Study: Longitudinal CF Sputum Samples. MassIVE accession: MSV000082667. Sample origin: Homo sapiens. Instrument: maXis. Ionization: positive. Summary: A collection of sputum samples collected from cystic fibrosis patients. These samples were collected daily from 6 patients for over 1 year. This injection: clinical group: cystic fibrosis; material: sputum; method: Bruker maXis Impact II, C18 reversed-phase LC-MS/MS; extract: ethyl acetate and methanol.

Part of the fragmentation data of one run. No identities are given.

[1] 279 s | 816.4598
86.092: 214; 159.088: 278; 255.148: 132; 269.159: 120; 272.176: 1000; 273.179: 180; 287.173: 199; 297.155: 468; 300.171: 300; 315.168: 518; 400.254: 211; 410.238: 217; 428.252: 316; 473.253: 156; 483.236: 260; 501.246: 330; 586.333: 236; 596.321: 161; 597.317: 95; 614.332: 222; 727.410: 103; 816.461: 208

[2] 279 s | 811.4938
86.092: 290; 129.099: 131; 159.091: 222; 199.178: 134; 201.124: 136; 229.154: 140; 269.163: 151; 272.177: 1000; 287.172: 307; 297.155: 310; 300.174: 356; 315.166: 419; 340.238: 132; 400.259: 212; 410.244: 167; 428.252: 245; 473.253: 147; 483.230: 279; 501.246: 220; 586.334: 217; 596.322: 166; 614.331: 244

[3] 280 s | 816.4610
86.091: 175; 159.088: 255; 200.141: 104; 255.148: 146; 269.159: 137; 272.176: 1000; 273.179: 158; 287.171: 166; 297.156: 368; 300.171: 414; 315.166: 480; 357.193: 105; 400.260: 186; 410.239: 129; 428.252: 256; 473.246: 144; 483.240: 225; 484.234: 143; 501.249: 230; 586.335: 148; 596.322: 182; 614.329: 188

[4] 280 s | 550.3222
72.076: 84; 86.091: 421; 120.078: 208; 129.100: 118; 132.078: 86; 136.072: 106; 173.127: 84; 187.141: 312; 215.138: 162; 216.097: 85; 226.079: 79; 229.155: 1000; 230.161: 126; 243.109: 268; 295.107: 115; 312.128: 143; 329.187: 117; 330.137: 88; 330.204: 78; 425.212: 113; 509.232: 73; 544.272: 95

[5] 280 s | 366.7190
70.060: 196; 72.075: 254; 86.091: 263; 103.049: 46; 118.083: 226; 120.077: 1000; 121.078: 84; 139.083: 65; 143.115: 469; 157.095: 261; 167.079: 281; 168.084: 57; 171.110: 295; 173.126: 127; 185.092: 250; 217.134: 152; 229.133: 55; 245.127: 161; 272.177: 53; 280.165: 46; 314.150: 130; 318.181: 65

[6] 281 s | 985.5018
70.058: 53; 211.141: 61; 213.088: 82; 242.149: 48; 258.158: 114; 270.110: 53; 286.155: 431; 298.142: 61; 316.128: 64; 316.151: 61; 327.131: 120; 361.178: 75; 370.210: 160; 415.197: 488; 416.205: 141; 458.226: 1000; 459.230: 227; 483.289: 92; 500.304: 138; 528.284: 105; 571.313: 116; 985.495: 64

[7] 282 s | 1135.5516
213.084: 90; 223.104: 142; 251.102: 184; 287.134: 89; 380.144: 361; 381.152: 169; 398.166: 467; 413.165: 167; 493.226: 109; 497.238: 457; 498.241: 94; 512.233: 147; 513.242: 99; 625.318: 158; 642.347: 1000; 643.334: 646; 644.337: 172; 755.429: 89; 890.392: 231; 905.383: 148; 989.461: 174; 990.459: 90

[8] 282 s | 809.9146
70.059: 324; 86.092: 814; 120.078: 678; 121.081: 143; 157.096: 260; 159.088: 132; 167.079: 150; 177.100: 1000; 185.090: 377; 185.160: 112; 201.126: 190; 205.097: 757; 231.169: 335; 237.132: 113; 245.130: 150; 276.136: 198; 280.166: 161; 298.177: 123; 314.151: 129; 415.255: 586; 416.249: 189; 562.325: 164

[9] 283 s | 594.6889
84.076: 205; 86.091: 958; 87.096: 107; 120.076: 220; 129.100: 1000; 130.103: 159; 143.116: 144; 155.080: 90; 159.086: 92; 186.123: 459; 228.136: 159; 229.138: 87; 269.120: 124; 285.195: 190; 299.208: 127; 313.222: 133; 341.217: 122; 370.244: 127; 404.248: 210; 535.228: 94; 553.237: 90; 588.274: 116

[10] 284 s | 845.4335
70.060: 101; 86.092: 310; 120.078: 1000; 121.080: 108; 155.079: 71; 167.079: 145; 173.127: 75; 185.090: 195; 201.127: 88; 226.157: 74; 231.170: 144; 245.126: 84; 276.133: 473; 277.132: 74; 280.163: 132; 298.176: 91; 314.151: 73; 319.178: 70; 342.132: 65; 347.169: 97; 415.260: 325; 562.323: 84

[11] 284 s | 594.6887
70.059: 155; 72.075: 151; 84.075: 206; 86.091: 1000; 102.051: 98; 110.065: 91; 120.079: 356; 129.099: 942; 155.081: 136; 159.087: 112; 171.108: 102; 186.123: 456; 187.142: 109; 197.163: 86; 200.142: 202; 215.139: 88; 228.136: 161; 229.151: 96; 299.207: 129; 352.165: 106; 404.250: 105; 571.248: 117

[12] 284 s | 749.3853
86.092: 149; 130.063: 100; 159.089: 270; 170.058: 76; 187.086: 113; 200.142: 108; 202.081: 78; 227.152: 97; 245.185: 87; 255.148: 171; 269.162: 174; 272.176: 1000; 273.179: 307; 287.172: 202; 297.156: 266; 300.170: 212; 301.174: 83; 315.167: 223; 483.238: 91; 501.246: 97; 745.422: 84; 746.428: 109

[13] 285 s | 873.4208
86.092: 281; 158.041: 140; 185.128: 58; 203.065: 81; 231.060: 233; 231.169: 77; 256.166: 66; 273.073: 202; 360.106: 96; 370.087: 82; 388.100: 938; 389.101: 163; 455.179: 93; 473.189: 415; 474.192: 84; 501.184: 1000; 502.186: 267; 572.222: 890; 573.224: 231; 574.225: 67; 643.258: 276; 644.261: 77

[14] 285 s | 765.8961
86.092: 232; 102.050: 260; 120.077: 213; 155.078: 213; 159.089: 169; 167.080: 352; 185.090: 275; 215.086: 169; 233.094: 465; 243.080: 308; 245.131: 187; 261.090: 174; 270.108: 249; 288.119: 295; 358.107: 1000; 376.118: 402; 383.195: 232; 447.154: 315; 492.300: 265; 492.804: 161; 601.397: 249; 654.318: 438

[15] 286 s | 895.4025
70.060: 140; 84.076: 89; 86.091: 104; 120.077: 63; 129.095: 88; 159.091: 76; 171.117: 118; 199.180: 81; 388.100: 163; 395.224: 80; 409.235: 88; 473.184: 72; 501.174: 75; 508.308: 164; 509.311: 75; 572.222: 73; 623.333: 60; 738.370: 64; 739.366: 76; 796.350: 129; 797.356: 86; 895.404: 1000

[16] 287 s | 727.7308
70.059: 78; 86.092: 322; 101.067: 110; 110.066: 74; 120.076: 380; 129.098: 157; 136.073: 184; 143.116: 100; 159.089: 76; 173.055: 76; 187.143: 1000; 188.146: 101; 215.140: 138; 230.075: 201; 249.160: 82; 265.124: 76; 293.116: 128; 349.153: 186; 377.146: 220; 378.148: 79; 389.219: 92; 490.228: 73

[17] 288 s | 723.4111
70.060: 342; 72.075: 136; 84.040: 176; 84.075: 186; 86.092: 1000; 101.064: 163; 120.078: 535; 129.099: 486; 136.074: 207; 143.116: 109; 187.143: 750; 212.102: 525; 215.138: 229; 226.117: 139; 229.154: 113; 230.076: 203; 280.167: 128; 299.173: 119; 325.187: 242; 349.154: 103; 377.144: 173; 644.268: 124

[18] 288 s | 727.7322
72.077: 72; 84.076: 100; 86.092: 430; 101.066: 125; 120.078: 372; 129.099: 199; 136.071: 105; 143.116: 85; 187.143: 1000; 188.145: 139; 197.128: 84; 212.101: 119; 215.139: 242; 230.076: 136; 233.127: 68; 233.160: 89; 318.185: 77; 325.190: 82; 349.151: 96; 375.174: 86; 377.148: 165; 436.776: 79

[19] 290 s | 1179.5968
295.111: 193; 314.135: 170; 356.146: 345; 443.177: 181; 503.216: 259; 525.274: 247; 526.286: 155; 650.250: 294; 655.328: 282; 749.323: 277; 802.394: 300; 803.401: 164; 880.414: 872; 881.416: 352; 882.412: 153; 949.436: 372; 950.434: 175; 967.441: 370; 968.449: 139; 1048.498: 326; 1049.501: 254; 1179.594: 1000

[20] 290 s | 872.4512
86.092: 147; 102.052: 153; 120.077: 100; 129.098: 91; 141.102: 79; 155.081: 232; 169.095: 92; 186.123: 1000; 197.092: 105; 214.117: 684; 229.117: 137; 229.154: 78; 326.132: 115; 343.162: 684; 344.166: 154; 358.110: 151; 376.119: 115; 383.193: 162; 447.156: 125; 488.326: 80; 601.405: 186; 716.433: 113

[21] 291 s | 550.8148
70.059: 496; 72.075: 290; 84.041: 120; 84.076: 136; 86.091: 1000; 101.068: 112; 120.077: 696; 121.082: 97; 129.098: 353; 130.063: 135; 136.072: 152; 155.076: 86; 155.116: 109; 159.091: 182; 171.110: 85; 173.127: 332; 183.148: 129; 185.165: 91; 201.121: 161; 229.154: 722; 243.165: 89; 327.134: 164

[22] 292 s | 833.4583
70.060: 206; 84.076: 184; 86.092: 635; 129.099: 288; 141.100: 226; 159.091: 293; 169.094: 231; 173.090: 201; 201.085: 272; 215.138: 1000; 238.117: 177; 256.129: 416; 298.152: 219; 302.171: 183; 315.181: 228; 369.216: 241; 486.257: 364; 527.302: 171; 529.300: 165; 555.295: 175; 614.356: 273; 683.390: 178

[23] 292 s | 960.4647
86.092: 1000; 173.091: 231; 185.126: 242; 191.085: 339; 201.087: 763; 229.118: 844; 247.128: 412; 314.175: 286; 318.166: 357; 431.249: 230; 530.729: 447; 587.272: 287; 644.786: 379; 679.295: 733; 679.794: 656; 680.291: 245; 688.300: 722; 688.797: 440; 730.849: 237; 735.836: 373; 736.330: 267; 744.839: 250

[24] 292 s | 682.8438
70.060: 218; 86.092: 248; 120.076: 111; 129.096: 120; 173.128: 225; 199.105: 67; 201.122: 122; 214.053: 68; 215.143: 92; 229.118: 146; 231.077: 92; 249.097: 96; 263.138: 1000; 264.141: 265; 284.162: 134; 302.173: 157; 341.232: 67; 343.164: 73; 427.217: 105; 431.203: 118; 448.211: 74; 541.261: 172

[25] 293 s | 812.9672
84.076: 121; 86.092: 1000; 110.069: 153; 120.076: 124; 129.100: 477; 132.099: 243; 143.115: 179; 189.123: 438; 201.124: 148; 227.176: 178; 228.136: 235; 229.117: 458; 242.186: 295; 246.143: 247; 342.202: 738; 343.207: 123; 359.228: 318; 455.286: 267; 571.245: 218; 633.857: 138; 656.344: 127; 684.324: 159

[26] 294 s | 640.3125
84.076: 95; 86.091: 1000; 110.067: 176; 120.076: 191; 129.100: 378; 143.116: 142; 171.111: 108; 199.180: 176; 201.123: 385; 202.081: 97; 202.128: 103; 204.134: 285; 228.134: 219; 229.117: 324; 242.189: 114; 253.091: 103; 317.219: 245; 342.197: 167; 343.180: 91; 367.173: 96; 544.348: 187; 566.300: 136

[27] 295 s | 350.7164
72.076: 128; 84.039: 170; 86.092: 628; 87.094: 37; 88.035: 42; 101.068: 136; 118.083: 134; 131.115: 99; 141.098: 80; 156.099: 39; 166.086: 36; 183.110: 43; 197.135: 37; 201.123: 1000; 202.125: 61; 208.096: 49; 225.121: 44; 229.118: 310; 237.159: 34; 242.149: 36; 324.190: 36; 342.200: 47

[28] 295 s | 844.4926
70.059: 126; 86.091: 285; 120.077: 127; 127.082: 245; 159.090: 176; 185.091: 117; 229.156: 119; 258.159: 427; 286.153: 1000; 287.161: 361; 297.153: 285; 315.167: 332; 341.215: 96; 399.240: 140; 400.256: 153; 410.241: 159; 428.244: 145; 559.342: 311; 600.316: 137; 695.384: 95; 713.402: 97; 844.487: 128

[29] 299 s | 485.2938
70.060: 309; 86.092: 836; 87.051: 115; 120.078: 767; 141.100: 650; 152.070: 187; 169.096: 1000; 169.130: 594; 197.126: 678; 198.074: 200; 199.180: 375; 215.101: 137; 227.174: 259; 232.129: 102; 262.118: 133; 288.170: 134; 316.166: 440; 324.231: 117; 365.215: 297; 379.199: 100; 430.215: 195; 431.199: 300

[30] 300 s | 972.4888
86.092: 140; 169.096: 89; 169.132: 77; 197.127: 80; 231.062: 101; 273.073: 94; 316.164: 79; 324.228: 94; 388.100: 525; 389.104: 86; 473.191: 287; 474.192: 77; 501.185: 766; 502.187: 196; 547.289: 304; 548.289: 124; 572.221: 1000; 573.224: 244; 574.227: 68; 643.258: 578; 644.262: 176; 756.340: 113

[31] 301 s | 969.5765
86.092: 119; 169.130: 62; 227.177: 50; 231.062: 53; 256.164: 56; 273.071: 52; 370.088: 50; 388.100: 458; 389.106: 58; 473.192: 170; 501.185: 607; 502.190: 126; 547.288: 226; 548.291: 52; 572.222: 1000; 573.223: 209; 574.227: 44; 643.256: 529; 644.261: 147; 743.411: 69; 756.336: 92; 855.415: 45

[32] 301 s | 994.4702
86.091: 103; 129.096: 80; 136.074: 46; 229.120: 56; 242.151: 52; 243.126: 51; 388.100: 56; 473.187: 89; 501.176: 94; 502.183: 78; 572.223: 129; 573.234: 156; 574.227: 53; 607.380: 172; 608.390: 67; 643.251: 158; 644.258: 125; 722.416: 110; 837.438: 54; 838.442: 57; 856.412: 48; 994.472: 1000

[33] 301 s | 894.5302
86.094: 87; 155.080: 93; 183.148: 179; 211.142: 125; 229.154: 1000; 240.169: 121; 268.163: 151; 286.140: 250; 354.204: 153; 383.198: 114; 399.226: 85; 439.294: 195; 456.245: 123; 467.290: 127; 496.314: 143; 524.307: 85; 535.287: 93; 553.301: 83; 638.385: 210; 648.374: 91; 666.380: 264; 894.527: 113

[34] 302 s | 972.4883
86.093: 232; 120.078: 61; 158.042: 87; 215.138: 57; 231.063: 66; 256.163: 103; 273.074: 123; 370.086: 66; 388.100: 427; 389.107: 67; 390.108: 60; 473.189: 276; 474.196: 85; 501.185: 806; 502.189: 136; 547.287: 130; 554.207: 82; 572.221: 1000; 573.226: 185; 643.257: 376; 644.265: 139; 756.341: 122

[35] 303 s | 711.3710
84.078: 141; 86.092: 967; 129.099: 1000; 130.101: 102; 171.111: 147; 186.123: 561; 199.180: 155; 201.121: 273; 228.135: 417; 229.119: 417; 242.183: 121; 285.193: 147; 299.208: 137; 313.225: 136; 341.222: 115; 342.203: 301; 343.205: 126; 347.230: 126; 398.245: 104; 404.250: 173; 571.257: 111; 625.405: 153

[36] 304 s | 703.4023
84.076: 150; 86.092: 1000; 129.099: 863; 143.117: 98; 171.111: 98; 186.122: 315; 199.179: 108; 201.122: 238; 228.133: 448; 229.118: 458; 285.157: 100; 285.190: 111; 299.208: 145; 313.221: 121; 341.219: 276; 342.203: 416; 398.281: 103; 404.249: 143; 517.336: 109; 571.244: 112; 625.404: 177; 699.342: 102

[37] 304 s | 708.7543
84.076: 165; 86.092: 1000; 129.099: 808; 171.110: 73; 186.122: 445; 201.123: 191; 228.134: 363; 229.118: 285; 242.188: 90; 269.125: 69; 285.193: 85; 299.209: 150; 313.223: 137; 341.220: 115; 342.202: 285; 347.228: 95; 398.277: 97; 404.252: 154; 517.337: 86; 625.403: 122; 656.338: 72; 684.334: 73

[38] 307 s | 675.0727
70.060: 88; 84.076: 269; 86.092: 1000; 129.100: 904; 143.115: 128; 171.112: 82; 183.111: 93; 186.122: 410; 199.180: 116; 201.123: 323; 228.134: 318; 229.118: 331; 242.186: 166; 246.182: 147; 269.123: 96; 303.205: 378; 313.227: 91; 341.221: 163; 342.204: 182; 416.289: 85; 643.415: 262; 644.415: 91

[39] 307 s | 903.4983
86.092: 68; 120.077: 93; 185.163: 378; 186.167: 63; 201.123: 101; 213.159: 646; 214.163: 90; 219.148: 62; 229.118: 119; 243.134: 231; 247.144: 95; 342.204: 1000; 343.208: 141; 376.191: 70; 413.275: 96; 441.270: 255; 477.273: 78; 489.273: 160; 560.341: 65; 588.336: 71; 609.329: 107; 609.826: 74

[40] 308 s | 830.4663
86.092: 258; 101.069: 58; 120.078: 125; 129.101: 90; 169.131: 100; 197.128: 125; 200.143: 62; 211.146: 94; 225.123: 258; 226.122: 104; 226.156: 66; 227.171: 60; 243.134: 419; 244.136: 58; 279.136: 1000; 280.136: 288; 328.221: 89; 356.221: 450; 357.224: 93; 453.272: 216; 475.258: 165; 539.262: 64

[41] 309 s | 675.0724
84.077: 162; 86.092: 1000; 87.094: 84; 129.098: 806; 130.103: 67; 171.111: 125; 183.112: 84; 186.123: 261; 199.181: 126; 201.122: 207; 228.133: 239; 229.119: 372; 242.188: 68; 246.185: 116; 269.124: 94; 296.196: 69; 303.201: 241; 313.224: 133; 341.220: 105; 342.205: 252; 416.286: 122; 643.415: 178

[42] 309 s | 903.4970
70.060: 81; 86.091: 289; 120.078: 109; 185.165: 207; 201.121: 92; 213.157: 423; 229.116: 163; 243.134: 215; 244.133: 104; 342.204: 1000; 343.209: 191; 360.229: 84; 376.187: 82; 413.279: 137; 441.270: 198; 444.252: 70; 489.278: 100; 589.336: 77; 609.334: 86; 609.831: 90; 633.373: 92; 817.486: 75

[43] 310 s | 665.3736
70.059: 83; 84.074: 84; 86.092: 451; 120.078: 165; 129.100: 131; 130.083: 70; 136.071: 397; 141.098: 108; 147.112: 146; 169.095: 332; 173.126: 1000; 174.130: 128; 201.122: 213; 233.128: 74; 260.198: 160; 282.179: 81; 331.236: 97; 332.161: 79; 376.187: 72; 428.289: 313; 429.288: 125; 591.349: 90

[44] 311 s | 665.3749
70.059: 89; 84.077: 76; 86.091: 440; 87.097: 66; 110.067: 78; 120.077: 240; 129.100: 88; 136.074: 302; 141.099: 106; 147.111: 112; 159.089: 78; 169.097: 204; 173.127: 1000; 174.131: 140; 201.124: 185; 255.109: 96; 260.195: 146; 331.236: 81; 332.156: 93; 428.289: 247; 429.296: 72; 591.356: 87

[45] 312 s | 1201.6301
228.135: 247; 343.161: 386; 456.248: 355; 526.258: 183; 544.268: 175; 571.274: 396; 640.295: 442; 641.289: 240; 658.308: 958; 659.308: 221; 743.395: 427; 753.376: 943; 754.374: 417; 771.392: 1000; 772.395: 335; 773.395: 153; 866.462: 198; 884.474: 783; 885.474: 316; 955.506: 406; 1084.556: 281; 1201.630: 351

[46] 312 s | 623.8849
70.059: 93; 72.076: 117; 84.038: 83; 86.092: 237; 102.050: 101; 110.066: 173; 120.076: 186; 129.100: 104; 140.068: 67; 171.110: 86; 185.164: 107; 187.140: 298; 200.141: 89; 229.119: 79; 247.110: 330; 328.192: 72; 371.187: 77; 392.145: 84; 414.174: 123; 529.204: 175; 540.006: 118; 622.029: 1000

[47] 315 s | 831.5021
86.091: 240; 104.049: 136; 129.097: 93; 187.141: 317; 215.138: 1000; 216.141: 106; 217.133: 182; 260.106: 751; 262.105: 96; 310.211: 183; 328.225: 742; 329.227: 91; 355.236: 120; 373.190: 535; 374.195: 114; 459.265: 163; 476.293: 106; 487.253: 98; 504.284: 114; 569.315: 101; 587.319: 181; 588.317: 117

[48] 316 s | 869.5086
86.092: 1000; 129.099: 554; 143.115: 234; 171.110: 236; 228.134: 388; 229.119: 363; 242.186: 159; 245.182: 160; 313.225: 195; 314.217: 120; 341.221: 133; 342.204: 487; 343.205: 174; 427.288: 146; 455.287: 329; 577.314: 168; 619.865: 132; 633.858: 122; 656.334: 173; 684.331: 182; 797.412: 161; 812.424: 125

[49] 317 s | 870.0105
86.092: 1000; 87.094: 119; 110.069: 101; 129.099: 420; 132.099: 82; 159.089: 91; 171.111: 131; 199.180: 142; 201.120: 132; 216.097: 75; 227.169: 93; 228.135: 328; 229.114: 149; 242.189: 150; 245.184: 95; 313.225: 78; 341.214: 105; 342.203: 486; 343.212: 89; 455.284: 131; 684.343: 84; 797.420: 82

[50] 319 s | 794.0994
86.092: 629; 120.077: 155; 129.098: 436; 136.073: 1000; 137.075: 121; 141.100: 116; 169.096: 647; 173.127: 632; 201.121: 358; 235.107: 131; 242.187: 116; 282.178: 188; 288.155: 123; 332.161: 235; 407.737: 443; 408.238: 118; 410.274: 111; 533.293: 620; 534.291: 148; 582.332: 141; 646.374: 131; 717.419: 165

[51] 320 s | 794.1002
70.061: 133; 84.075: 176; 86.091: 961; 87.096: 172; 120.078: 249; 129.099: 548; 132.098: 120; 136.074: 1000; 141.099: 186; 169.094: 508; 173.127: 416; 174.131: 148; 201.119: 196; 242.185: 190; 282.183: 278; 318.183: 118; 332.159: 169; 407.738: 314; 408.245: 129; 533.294: 485; 646.379: 120; 717.417: 138

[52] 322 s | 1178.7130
86.090: 74; 212.103: 91; 228.130: 67; 298.180: 68; 313.221: 118; 325.191: 58; 341.218: 352; 342.221: 169; 440.286: 367; 442.269: 423; 443.265: 124; 555.351: 56; 622.360: 81; 624.372: 63; 719.441: 84; 737.454: 194; 738.445: 76; 739.437: 1000; 740.438: 252; 741.452: 82; 838.494: 105; 1178.715: 290

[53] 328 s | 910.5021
70.061: 64; 86.092: 48; 169.131: 419; 229.153: 1000; 230.155: 58; 243.170: 55; 259.108: 56; 316.130: 172; 317.136: 53; 345.155: 122; 373.151: 450; 374.154: 116; 425.282: 126; 458.242: 467; 459.240: 83; 486.235: 467; 487.236: 188; 583.278: 138; 584.288: 47; 654.349: 43; 655.353: 43; 682.361: 86

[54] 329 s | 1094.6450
229.155: 1000; 230.155: 102; 268.166: 89; 438.272: 85; 439.292: 243; 468.245: 114; 486.256: 150; 496.315: 386; 497.313: 92; 553.301: 70; 571.346: 138; 581.330: 91; 599.338: 115; 638.351: 96; 656.360: 190; 666.421: 71; 753.415: 90; 838.506: 93; 848.491: 64; 866.499: 275; 867.502: 121; 1094.647: 241

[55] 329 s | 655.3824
70.060: 93; 86.092: 235; 104.048: 204; 167.080: 124; 184.107: 130; 185.091: 117; 200.138: 134; 201.067: 88; 212.103: 533; 228.132: 142; 246.090: 1000; 247.095: 115; 280.165: 165; 298.178: 87; 325.189: 256; 326.188: 87; 341.219: 87; 359.176: 755; 360.179: 172; 442.268: 330; 472.260: 162; 571.326: 109

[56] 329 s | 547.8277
70.059: 217; 86.091: 182; 143.111: 55; 173.126: 359; 183.147: 77; 201.124: 193; 202.115: 50; 229.117: 80; 229.154: 1000; 230.156: 117; 240.136: 49; 241.119: 69; 241.192: 215; 258.146: 68; 269.181: 113; 286.141: 117; 314.207: 53; 326.209: 51; 343.167: 53; 440.249: 57; 497.300: 60; 525.270: 93

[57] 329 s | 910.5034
84.074: 46; 86.092: 198; 120.077: 54; 169.132: 818; 170.134: 65; 197.127: 126; 229.154: 1000; 230.156: 117; 316.133: 145; 317.134: 45; 345.157: 61; 373.152: 615; 374.156: 209; 425.274: 96; 458.242: 291; 459.243: 188; 486.234: 437; 487.240: 123; 583.292: 220; 584.287: 69; 654.363: 70; 682.355: 85

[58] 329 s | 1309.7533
359.173: 82; 360.174: 42; 442.269: 199; 443.271: 40; 458.246: 36; 472.260: 151; 473.263: 40; 543.332: 32; 555.357: 39; 571.330: 267; 572.327: 70; 622.352: 55; 739.435: 1000; 740.439: 315; 741.440: 99; 838.507: 59; 839.488: 38; 850.487: 54; 851.476: 54; 868.495: 229; 869.496: 78; 1309.742: 180

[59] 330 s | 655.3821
70.060: 218; 86.092: 414; 104.049: 282; 167.080: 225; 184.106: 133; 185.089: 170; 200.139: 134; 201.069: 123; 212.103: 798; 228.135: 198; 229.062: 134; 246.090: 1000; 247.092: 234; 280.166: 254; 298.177: 118; 325.186: 242; 331.181: 103; 359.176: 715; 360.178: 178; 442.266: 267; 443.273: 110; 472.263: 109

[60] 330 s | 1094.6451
155.080: 82; 204.086: 74; 229.154: 1000; 230.156: 136; 410.278: 87; 439.292: 268; 468.245: 112; 486.258: 130; 496.313: 401; 497.318: 103; 553.305: 96; 571.344: 162; 599.340: 145; 638.363: 81; 656.365: 170; 666.410: 128; 753.416: 79; 838.500: 161; 848.489: 128; 866.497: 338; 867.503: 210; 1094.650: 314

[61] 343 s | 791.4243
74.055: 111; 84.076: 264; 86.092: 443; 104.048: 103; 120.076: 413; 129.100: 726; 136.073: 340; 203.102: 173; 221.115: 177; 253.165: 314; 260.144: 120; 498.304: 356; 505.792: 197; 506.298: 138; 634.378: 147; 634.876: 120; 670.370: 1000; 670.872: 655; 671.373: 252; 671.870: 91; 751.902: 188; 752.402: 157

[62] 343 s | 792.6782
74.054: 99; 84.076: 243; 86.092: 505; 120.077: 327; 129.099: 808; 136.072: 326; 203.103: 132; 221.113: 337; 253.166: 209; 260.142: 182; 270.193: 110; 469.795: 98; 498.305: 302; 505.794: 317; 506.301: 111; 634.380: 132; 670.372: 1000; 670.873: 786; 671.375: 347; 751.903: 344; 752.404: 255; 752.907: 117

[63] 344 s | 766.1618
84.076: 161; 86.092: 546; 104.049: 146; 120.077: 533; 129.100: 683; 136.073: 392; 207.112: 82; 251.112: 87; 253.165: 270; 260.140: 81; 498.303: 322; 505.793: 126; 506.294: 101; 611.381: 82; 634.378: 77; 670.369: 1000; 670.870: 665; 671.369: 214; 671.876: 95; 751.900: 332; 752.400: 130; 752.901: 127
